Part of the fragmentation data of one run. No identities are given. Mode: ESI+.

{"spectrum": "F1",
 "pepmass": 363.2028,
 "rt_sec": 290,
 "mz": [276.170,317.173,277.172,361.235,345.201,305.162,332.200,233.118,237.147,308.160,247.130,287.194,331.185,179.108,246.156,142.038,213.143,309.173,91.053,277.137,310.926,153.029,124.989,203.026,110.035,158.960,224.096,274.081],
 "ab": [100,33,28,27,19,17,16,15,15,15,15,14,13,11,11,11,11,11,11,10,10,10,10,10,10,10,10,10]}

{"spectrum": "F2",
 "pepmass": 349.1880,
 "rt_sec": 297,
 "mz": [347.186,304.141,203.149,173.097,199.149,246.935,300.300,237.224,141.077,217.158,304.190,163.075,229.127,266.003,265.148,183.077,260.114,190.086,135.051,287.130,302.148,331.170,347.153,178.084,286.935,291.940,296.069,289.158],
 "ab": [100,90,77,71,69,67,67,66,64,63,63,62,60,60,59,57,57,55,51,49,49,49,49,48,48,48,48,47]}

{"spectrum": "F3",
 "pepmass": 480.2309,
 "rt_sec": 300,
 "mz": [478.235,464.232,307.189,206.089,432.213,326.078,458.735,309.145,470.205,367.171,478.369,286.163,383.220,439.205,424.129,137.068,345.095,428.246,284.086,307.922,341.175,459.191,249.145,309.051,309.198,319.221,478.132,301.083],
 "ab": [100,12,10,10,10,9,9,9,9,9,9,9,9,8,8,8,8,8,8,8,8,8,8,8,8,8,8,7]}

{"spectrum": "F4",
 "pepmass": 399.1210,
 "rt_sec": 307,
 "mz": [367.108,340.122,339.113,278.082,280.099,307.087,323.119,341.124,308.096,355.142,338.101,309.101,279.094,368.111,369.104,281.104,295.124,297.137,311.146,296.135,297.101,186.065,324.085,335.084,195.879,336.087,293.063,288.924],
 "ab": [100,36,32,29,25,24,24,17,16,16,16,16,15,13,11,11,10,10,10,10,9,9,9,9,8,7,7,7]}

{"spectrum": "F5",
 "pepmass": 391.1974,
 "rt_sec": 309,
 "mz": [345.167,233.115,193.084,245.114,205.087,287.157,357.206,138.062,181.079,223.132,133.066,305.136,288.163,389.231,122.102,192.112,373.272,327.155,346.171,317.172,191.066,199.073,295.223,212.050,234.118,293.208,151.081,304.165],
 "ab": [100,70,52,29,20,19,14,12,11,11,11,11,10,10,10,10,10,8,8,8,8,8,8,7,7,7,7,7]}

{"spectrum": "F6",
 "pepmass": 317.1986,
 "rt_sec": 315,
 "mz": [299.199,273.186,274.191,277.216,315.190,159.076,271.131,276.015,125.105,315.144,107.968,255.174,272.183,160.124,299.262,155.092,285.165,107.045,107.080,167.143,245.193,282.190,290.923,297.007,157.061,315.223,129.072,161.095],
 "ab": [100,52,39,37,37,33,33,31,29,28,28,28,27,27,27,26,26,25,25,24,24,24,24,24,23,23,22,22]}

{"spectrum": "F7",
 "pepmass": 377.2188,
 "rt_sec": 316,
 "mz": [235.130,290.185,236.135,375.211,359.217,331.189,291.186,289.174,333.176,189.086,351.181,223.129,165.087,375.246,307.186,273.148,203.136,233.113,151.072,341.212,232.147,322.176,220.104,315.171,305.141,324.025,142.822,184.118],
 "ab": [100,38,25,12,12,10,10,9,7,6,5,5,5,5,5,4,4,4,4,4,4,4,3,3,3,3,3,3]}

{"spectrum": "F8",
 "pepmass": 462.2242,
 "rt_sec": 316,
 "mz": [454.253,377.227,285.238,339.186,154.102,416.323,332.159,237.076,336.873,431.204,281.195,380.917,442.000,443.255,288.930,452.888,437.193,357.239,169.939,220.053,312.240,360.190,254.076],
 "ab": [100,88,79,79,77,77,75,72,70,70,68,68,68,68,67,67,65,63,61,61,61,61,58]}

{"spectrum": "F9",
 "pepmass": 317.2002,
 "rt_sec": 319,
 "mz": [299.198,273.186,315.224,157.100,175.111,145.099,209.132,163.114,215.054,215.185,121.099,230.177,109.101,131.093,315.106,183.115,169.118,199.969,209.095,227.153,242.154,275.219,116.060,230.155,261.194,277.074,145.069,193.122],
 "ab": [100,79,49,42,42,30,27,25,24,24,24,24,23,23,23,22,22,22,21,21,21,21,20,20,20,20,20,20]}

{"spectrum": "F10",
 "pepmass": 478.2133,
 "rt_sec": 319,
 "mz": [476.211,119.077,166.054,377.316,247.144,347.176,377.127,149.098,166.085,444.286,313.155,293.083,298.904,380.136,163.070,407.686],
 "ab": [100,96,96,92,86,84,84,82,82,82,74,72,72,72,70,70]}

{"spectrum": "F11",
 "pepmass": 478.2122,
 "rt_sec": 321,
 "mz": [401.050,476.207,247.141,459.303,383.189,282.143,460.938,297.155,177.084,234.052,374.191,443.823,439.694,444.230,217.055,261.181,425.195,342.884,386.320,336.238,366.908,245.114,442.233,325.834,205.039,223.034,279.113,425.938],
 "ab": [100,94,87,87,81,79,79,76,73,73,73,71,70,70,68,68,68,67,64,62,62,60,60,59,57,57,57,57]}

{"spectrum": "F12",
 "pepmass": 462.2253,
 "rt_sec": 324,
 "mz": [462.239],
 "ab": [100]}

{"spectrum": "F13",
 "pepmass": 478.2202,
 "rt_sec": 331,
 "mz": [476.224],
 "ab": [100]}

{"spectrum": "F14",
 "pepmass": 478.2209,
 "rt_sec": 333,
 "mz": [476.225,475.224],
 "ab": [100,66]}

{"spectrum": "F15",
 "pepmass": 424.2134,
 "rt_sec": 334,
 "mz": [200.047,183.021,201.030,370.233,218.059,189.164,202.045,123.114,165.056,166.059,220.055,296.178,378.216,140.156,190.176,406.200,171.028,155.028,182.090,193.113,257.089,125.051,378.101,397.232,137.144,146.068,164.071,184.015],
 "ab": [100,82,79,75,67,49,46,42,41,38,38,35,34,33,33,33,30,29,29,29,29,28,28,28,27,27,27,27]}

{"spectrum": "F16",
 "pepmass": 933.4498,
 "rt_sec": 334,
 "mz": [478.234,480.231,479.237,481.233,482.235],
 "ab": [100,28,21,8,1]}

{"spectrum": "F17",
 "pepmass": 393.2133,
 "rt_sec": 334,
 "mz": [235.130,289.180,236.132,257.112,205.085,359.216,294.179,357.207,347.179,291.189,391.248,162.141,253.136,248.109,391.200,223.134,219.136,317.213,280.164,222.030,293.161,178.105,135.043,263.153,305.134,237.145,277.217,187.065],
 "ab": [100,32,30,19,16,16,16,16,15,15,14,13,12,12,12,12,12,12,11,11,11,11,11,10,10,10,10,10]}

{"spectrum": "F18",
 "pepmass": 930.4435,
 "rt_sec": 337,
 "mz": [478.236,479.238,480.232,481.235],
 "ab": [100,22,16,2]}

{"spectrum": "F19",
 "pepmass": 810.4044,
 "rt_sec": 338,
 "mz": [478.233,479.233,480.230,355.187,481.236,356.186,397.197,600.350,584.200,807.397,427.234,456.228,542.224,359.262,435.194,177.092,332.148,147.122,439.214,474.177,539.183,68.064,373.130,499.061,456.188,228.143,497.226,741.427],
 "ab": [100,32,29,8,8,6,5,5,5,5,4,4,4,4,4,4,4,4,4,4,4,4,4,4,4,4,4,4]}

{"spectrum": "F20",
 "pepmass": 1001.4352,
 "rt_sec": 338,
 "mz": [478.234,480.231,479.237,496.209,542.206,546.230,481.234,261.111,548.157,548.217,540.208,541.200,438.175,442.734,561.200,418.125,544.288,186.044,458.195,551.192,609.293,218.065,481.917,549.264,550.136,593.333,156.994,433.191],
 "ab": [100,47,34,13,12,11,10,9,9,9,8,7,6,6,6,6,6,5,5,5,5,5,5,5,5,5,5,5]}

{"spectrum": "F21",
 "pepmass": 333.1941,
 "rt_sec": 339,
 "mz": [246.160,207.099,287.161,247.159,206.127,208.098,315.190,245.152,247.126,205.119,317.210,133.061,278.149,316.199,290.174,331.220,94.972,184.110,271.163,174.109,266.165,183.021,289.163,206.098,209.106,121.099,143.056,151.975],
 "ab": [100,66,20,16,14,13,11,10,10,9,9,8,8,7,6,6,6,6,6,5,5,5,5,5,5,5,5,5]}

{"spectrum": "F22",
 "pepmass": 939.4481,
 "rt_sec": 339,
 "mz": [480.232,478.234,479.237,481.234,482.237],
 "ab": [100,60,32,29,6]}

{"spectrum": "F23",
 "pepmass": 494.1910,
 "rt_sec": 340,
 "mz": [343.242,321.145,465.767,444.205,327.061,336.286,325.091,333.195,295.217,383.193,242.102,295.118,305.253,327.208,371.091,415.817,432.189,492.277,143.082,343.190,166.974,204.146,288.924,157.132,195.136,308.929,477.163,377.170],
 "ab": [100,91,87,85,83,83,81,81,80,80,78,78,78,76,76,76,76,76,74,70,69,69,69,67,67,65,65,59]}

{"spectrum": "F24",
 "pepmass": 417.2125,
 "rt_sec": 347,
 "mz": [219.098,245.115,371.182,259.129,179.067,220.103,313.178,178.094,195.095,199.072,158.068,177.090,372.184,176.076,218.130,194.095,383.216,217.123,191.169,205.082,193.084,294.280,365.179,175.072,191.934,274.114,379.900,181.079],
 "ab": [100,30,24,18,16,16,14,11,10,10,8,8,8,7,7,6,6,6,5,5,5,5,5,5,5,5,5,4]}

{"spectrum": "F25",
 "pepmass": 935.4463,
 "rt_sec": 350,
 "mz": [478.231,479.234,480.231,481.236,482.230,401.691,189.093,380.120,419.721,282.129,414.234,484.279,839.826,231.110,417.225,461.309,856.736,579.785,741.864,753.440,189.044,315.102,337.161,720.017,363.207,401.220,479.694,560.797],
 "ab": [100,41,30,8,4,3,3,3,3,2,2,2,2,2,2,2,2,2,2,2,2,2,2,2,2,2,2,2]}

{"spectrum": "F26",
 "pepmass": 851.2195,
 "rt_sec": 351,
 "mz": [478.232,480.229,479.233,398.265,583.679,807.983,227.101,386.703,675.998,282.203,786.772,353.161,179.104,332.950,391.111,479.325,363.249,481.917,503.337,536.237,408.091,459.229,758.486,289.177,455.106,616.169,401.217,542.176],
 "ab": [100,30,27,15,6,6,6,6,5,4,4,4,4,4,4,4,4,4,4,4,4,4,4,4,4,4,3,3]}

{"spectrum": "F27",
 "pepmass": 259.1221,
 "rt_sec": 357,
 "mz": [189.165,207.175,190.167,165.160,147.121,151.112,119.083,109.101,95.085,121.100,161.134,133.101,149.130,137.098,105.069,208.177,127.079,148.118,128.059,74.974,194.103,155.109,115.078,219.167,257.106,125.096,107.087,111.115],
 "ab": [100,48,33,27,24,20,18,17,17,16,16,16,15,15,14,14,12,12,11,10,10,10,9,9,9,9,9,9]}

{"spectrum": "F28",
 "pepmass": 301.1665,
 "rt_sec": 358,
 "mz": [299.164,299.199,165.072,129.092,133.103,211.158,267.254,257.189,258.250,205.057,207.140,117.070,163.067,171.122,173.099,173.120,268.117,145.101,211.106,115.054,135.115,166.075,181.106,215.145,103.061,187.152,168.090,172.124],
 "ab": [100,84,72,65,65,61,60,59,56,54,52,51,51,51,51,50,50,49,49,48,48,48,48,48,46,46,45,45]}

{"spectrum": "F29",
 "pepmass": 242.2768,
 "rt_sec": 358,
 "mz": [193.122,147.970,136.119,195.044,105.067,189.160,240.056,137.913,185.049],
 "ab": [100,97,79,68,61,61,60,54,50]}

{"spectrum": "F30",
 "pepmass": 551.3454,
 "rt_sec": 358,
 "mz": [281.142,295.158,313.168,263.130,296.164,314.167,264.139,275.197,279.200,299.153,331.181,293.212,159.114,107.087,276.215,279.236,191.105,207.151,297.025,439.106,292.162,487.286,189.166,235.165,349.148,179.089,424.715,45.014],
 "ab": [100,93,70,67,44,29,29,27,27,23,23,17,17,15,13,13,13,13,13,12,12,12,11,11,11,11,11,11]}

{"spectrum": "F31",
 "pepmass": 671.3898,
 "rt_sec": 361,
 "mz": [301.175,302.178,415.208,669.422,394.227,416.213,413.198,239.137,593.308,341.176,671.399,355.150,167.103,417.242,383.217,206.118,295.158,317.119,481.140,416.262,452.134,511.223,292.201,290.173,255.000,279.192,462.225,299.156],
 "ab": [100,35,13,12,7,7,6,5,5,5,5,5,4,4,4,4,4,4,4,4,4,4,4,4,4,3,3,3]}

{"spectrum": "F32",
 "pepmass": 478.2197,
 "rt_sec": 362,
 "mz": [476.223,149.130,441.127,377.317,280.188,319.360,316.227,475.339,191.103,149.093,239.270,351.189,157.084,182.034,220.181,434.228,157.107,329.184,408.728,149.067,218.112,424.260,439.815,279.203,447.289,475.304,308.044,223.126],
 "ab": [100,78,71,64,63,63,61,61,59,56,56,56,55,55,55,54,53,53,53,51,51,50,50,49,49,48,45,44]}

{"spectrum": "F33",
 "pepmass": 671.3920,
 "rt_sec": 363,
 "mz": [301.175,302.178,415.202,669.415,313.168,324.101,669.783,295.154,476.233,187.049,269.151,321.273,283.094,190.094,291.083,341.106,400.166,414.101,519.211,301.083,383.228,417.230,487.105,203.165,239.145,393.225,160.042,415.113],
 "ab": [100,29,25,23,11,10,9,8,8,7,7,7,7,7,7,7,7,6,6,6,6,6,6,6,6,6,6,6]}

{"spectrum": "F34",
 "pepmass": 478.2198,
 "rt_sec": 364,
 "mz": [476.240,279.195,426.238,452.477,389.028,465.199,326.107,262.153,423.227,351.185,366.751,419.236],
 "ab": [100,94,89,81,75,74,72,69,69,68,68,68]}

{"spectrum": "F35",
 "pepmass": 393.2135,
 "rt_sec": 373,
 "mz": [275.161,359.218,347.182,235.130,360.226,249.145,329.170,263.156,279.191,234.159,223.131,110.034,361.227,289.175,345.167,123.038,132.094,317.178,262.152,301.195,276.167,291.160,135.039,321.358,194.158,319.192,348.185,391.214],
 "ab": [100,81,44,30,30,29,28,22,22,20,18,18,16,14,13,12,11,11,11,11,11,11,10,10,10,9,9,9]}

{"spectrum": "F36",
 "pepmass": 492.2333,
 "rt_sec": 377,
 "mz": [458.186,460.181,459.191,490.225,462.180,440.181,331.290,358.199,442.193,362.176,181.031,216.768,406.209,288.927,345.226,275.008,226.948,263.102,383.164,134.060,201.128,242.777,289.177,448.180,353.191,360.871,420.158,170.974],
 "ab": [100,55,45,31,30,24,24,23,21,19,18,17,17,17,17,16,15,15,15,15,15,15,15,15,14,14,14,14]}

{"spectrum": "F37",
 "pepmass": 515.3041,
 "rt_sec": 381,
 "mz": [512.195,513.198,316.220,467.327,251.065,465.032,422.245,145.095,494.115,369.153,290.126,398.825,203.046,451.013,131.081,213.024,319.203,407.248,448.047,303.128,385.236,393.931,413.692,174.069,354.925,139.150,153.056,181.124],
 "ab": [100,95,31,30,29,28,28,27,27,27,26,25,25,25,24,24,24,24,24,23,23,23,23,23,23,22,22,22]}

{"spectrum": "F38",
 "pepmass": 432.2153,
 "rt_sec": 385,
 "mz": [303.238,330.699,321.197,267.162,291.100,280.038,178.017,336.070,245.024,321.243,185.073,279.944,245.119,407.871,187.030,417.331,214.118],
 "ab": [100,79,76,71,69,65,63,63,62,62,60,60,57,57,54,53,51]}

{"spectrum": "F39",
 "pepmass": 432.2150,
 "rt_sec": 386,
 "mz": [226.952,183.147,233.117,243.106,279.089,235.079,349.144,429.251,208.951,391.682,400.229,402.187,226.073,335.224,287.167,384.171,349.215,368.897,429.211,274.173,95.089,186.984,191.067,415.982,229.034,239.082,247.129,321.235],
 "ab": [100,42,41,40,39,38,37,37,35,33,33,33,33,32,31,31,30,29,29,29,28,28,28,28,27,27,27,27]}

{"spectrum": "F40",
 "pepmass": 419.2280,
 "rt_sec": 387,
 "mz": [219.100,220.102,179.069,331.153,273.145,274.193,274.145,247.132,339.214,383.220,110.035,195.098,332.156,207.096,385.232,287.164,305.165,175.076,334.266,290.152,317.202,387.252,159.048,180.070,261.149,236.102,250.153,259.132],
 "ab": [100,38,36,29,21,20,17,15,13,13,12,11,11,10,10,10,10,10,9,9,9,9,8,8,8,8,8,8]}

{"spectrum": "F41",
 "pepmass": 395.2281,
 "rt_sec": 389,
 "mz": [235.130,361.233,249.147,205.128,233.151,307.154,261.160,345.240,236.130,234.994,247.141,289.174,347.252,333.192,347.179,153.057,161.136,362.235,250.155,377.221,295.107,149.103,223.128,347.106,369.058,118.956,207.133,289.144],
 "ab": [100,46,27,16,14,14,14,14,13,13,13,13,13,12,12,12,12,11,10,10,10,10,9,9,9,9,9,9]}

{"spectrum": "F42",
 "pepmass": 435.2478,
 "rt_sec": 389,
 "mz": [432.228,433.238,404.078,387.131,95.054,235.196,226.046,205.094,403.258,316.139,239.091,235.083,338.897,405.258,241.192,160.082,178.132,254.130,431.775,287.157,399.215,409.171,170.958,370.198,122.992,359.150],
 "ab": [100,100,67,63,61,61,60,57,57,54,52,51,51,51,50,49,49,47,47,46,46,46,45,45,44,41]}

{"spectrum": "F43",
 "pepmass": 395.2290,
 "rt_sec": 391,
 "mz": [235.131,361.238,236.131,249.144,362.232,393.211,307.152,165.089,233.152,153.049,265.139,135.078,147.119,219.145,181.089,207.100,255.753,336.883,179.067,209.109,235.097,311.230,97.096,139.074,205.187,220.141,310.199,359.020],
 "ab": [100,30,29,27,19,16,14,13,12,12,11,10,10,10,10,10,10,10,10,10,10,10,9,9,9,9,9,9]}

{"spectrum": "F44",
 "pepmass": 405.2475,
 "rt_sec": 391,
 "mz": [259.135,263.163,271.178,179.069,272.143,275.149,403.228,234.119,276.197,284.270,359.204,182.106,274.150,306.216,262.182,331.169,363.051,370.427,385.213,362.915,128.067,213.163,403.148,295.156,318.207,247.123],
 "ab": [100,80,73,64,62,56,55,52,51,50,49,48,48,48,46,46,46,46,45,44,43,42,41,38,35,34]}

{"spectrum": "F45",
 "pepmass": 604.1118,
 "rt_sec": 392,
 "mz": [446.206,447.210,477.227,422.202,442.245,448.216,424.190,494.321,601.937,414.209,479.210,478.225,412.246,560.513,273.151,462.202,390.134,397.322,540.938,588.390,57.916,217.142,251.136,502.171,246.190,478.705,601.301,159.045],
 "ab": [100,75,49,43,40,30,30,30,29,29,28,27,27,27,26,26,26,26,25,24,24,23,23,23,22,22,22,21]}

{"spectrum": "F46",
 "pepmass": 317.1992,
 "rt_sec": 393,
 "mz": [161.095,301.223,315.226,269.274,135.056,188.929,147.085,183.136,131.088,308.215,180.950,271.195,294.160,100.860,232.189,238.045,239.174,119.081,299.203,117.065,185.097,199.114,156.102,179.142,180.896,247.119,266.197,241.186],
 "ab": [100,95,66,63,60,60,58,57,54,52,51,51,49,48,48,48,47,46,46,45,45,45,44,44,44,44,44,43]}

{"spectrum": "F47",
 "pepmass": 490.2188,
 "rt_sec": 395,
 "mz": [234.007,245.112,441.219,309.118,286.901,232.126,437.855,385.155,289.130,391.190,173.933,268.955,295.220,331.090,356.886,387.169,442.214,481.254,275.094,443.216,454.258,250.992,252.020,260.175,288.923,292.933,406.281,427.175],
 "ab": [100,96,71,70,66,62,62,61,60,58,57,56,56,56,56,54,54,54,53,53,53,52,52,52,52,52,52,52]}

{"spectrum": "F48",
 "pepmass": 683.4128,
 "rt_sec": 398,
 "mz": [373.234,391.197,419.138,544.533,339.134,599.738,641.392,135.110,135.053,472.348,481.790,381.200,337.055,377.223,481.292,541.106,569.242,238.171,353.707,213.071,257.261,359.341,379.655,385.850,645.916,647.075,202.071,257.044],
 "ab": [100,72,53,53,49,49,49,48,47,47,46,45,44,44,44,44,44,43,43,42,42,42,42,41,41,41,40,40]}

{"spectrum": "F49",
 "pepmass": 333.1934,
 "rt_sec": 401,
 "mz": [232.143,273.143,264.131,233.150,249.144,191.101,246.161,287.160,205.119,151.075,223.129,159.116,178.996,215.179,102.067,149.093,229.196,213.163,69.900,179.073,317.250,250.157,175.114,263.250,275.215,194.008,315.193,231.141],
 "ab": [100,20,12,10,10,10,10,9,8,7,7,7,7,6,6,6,6,6,6,6,6,5,5,5,5,5,5,5]}

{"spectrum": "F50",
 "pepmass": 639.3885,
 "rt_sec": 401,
 "mz": [127.040,201.144,232.134,361.233,240.922,129.076,526.268,579.326,553.284,360.224,409.170,419.236,417.225,474.791,156.105,163.069,244.122,301.133,481.070,512.195,214.135,512.817,313.267,519.201,543.247,181.122,149.098,344.699],
 "ab": [100,88,81,69,63,56,52,47,46,45,43,43,42,42,40,40,40,40,40,40,39,39,38,38,38,38,37,36]}

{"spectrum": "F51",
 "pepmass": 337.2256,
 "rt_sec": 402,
 "mz": [149.093,235.131,319.221,194.125,335.137,209.110,223.129,320.229,175.114,135.079,275.147,236.137,148.088,249.140,233.152,150.098,284.176,151.100,161.055,137.055,147.112,205.084,315.165,231.132,149.129,167.103,205.157,206.128],
 "ab": [100,100,49,47,24,23,23,23,19,17,16,15,15,14,14,13,13,13,13,12,12,11,11,11,11,11,11,11]}

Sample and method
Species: Cyanobacteria
Mass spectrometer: maXis
Study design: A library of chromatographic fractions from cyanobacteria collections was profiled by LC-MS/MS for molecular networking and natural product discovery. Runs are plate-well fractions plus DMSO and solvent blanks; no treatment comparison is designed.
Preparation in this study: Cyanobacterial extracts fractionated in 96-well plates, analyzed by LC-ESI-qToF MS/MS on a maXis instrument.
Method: LC-ESI-qToF MS/MS, maXis
Data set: Cyanobacteria
Repository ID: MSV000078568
